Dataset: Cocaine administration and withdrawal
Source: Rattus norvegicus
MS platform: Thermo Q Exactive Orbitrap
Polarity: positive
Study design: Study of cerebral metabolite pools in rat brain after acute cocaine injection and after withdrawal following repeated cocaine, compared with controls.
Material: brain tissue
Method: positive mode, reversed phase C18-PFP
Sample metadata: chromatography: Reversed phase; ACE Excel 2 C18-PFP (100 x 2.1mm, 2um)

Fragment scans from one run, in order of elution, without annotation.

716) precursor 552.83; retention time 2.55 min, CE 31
544.09 (58) 515.60 (5) 511.56 (11) 483.92 (45) 277.18 (14) 276.06 (100) 260.10 (7) 259.06 (38) 242.14 (17) 165.12 (11)

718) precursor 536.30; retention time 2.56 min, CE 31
524.27 (100) 521.08 (5) 508.23 (3) 493.20 (5) 490.31 (9) 484.68 (8) 450.42 (4) 449.26 (3) 437.54 (5) 377.17 (3)

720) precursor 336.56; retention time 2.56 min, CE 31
320.21 (12) 319.16 (31) 318.33 (17) 309.13 (23) 304.20 (12) 303.22 (16) 295.13 (100) 292.15 (12) 290.11 (15) 278.16 (13)

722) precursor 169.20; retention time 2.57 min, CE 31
152.11 (4) 151.25 (100) 150.10 (6)

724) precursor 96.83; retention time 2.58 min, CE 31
79.13 (95) 69.12 (100) 67.79 (31) 55.19 (11)

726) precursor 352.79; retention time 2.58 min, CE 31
334.30 (61) 311.23 (100) 309.18 (82) 308.29 (65) 294.23 (69) 216.13 (81) 215.04 (75) 214.05 (61) 202.06 (82) 123.14 (79)

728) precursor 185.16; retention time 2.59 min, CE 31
167.05 (32) 156.90 (3) 110.08 (100)

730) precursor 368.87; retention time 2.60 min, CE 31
185.06 (100) 110.11 (5)

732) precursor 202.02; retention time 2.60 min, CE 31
185.18 (20) 184.10 (38) 183.07 (26) 160.10 (20) 159.12 (100) 157.02 (12) 156.02 (10) 154.98 (9) 143.20 (14) 128.89 (15)

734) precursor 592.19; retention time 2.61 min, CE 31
583.06 (4) 581.87 (5) 580.60 (5) 579.34 (20) 574.21 (3) 572.74 (4) 571.87 (25) 408.12 (18) 407.12 (100) 405.98 (4)

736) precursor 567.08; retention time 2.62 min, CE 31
557.99 (10) 549.21 (3) 515.79 (21) 512.41 (6) 511.51 (100) 507.08 (2) 333.12 (8) 205.04 (8) 177.10 (8)

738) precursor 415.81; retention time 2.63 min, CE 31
399.03 (12) 398.14 (37) 397.04 (33) 357.26 (5) 355.99 (100) 355.16 (14) 341.97 (5) 339.15 (7) 338.22 (10) 329.02 (7)
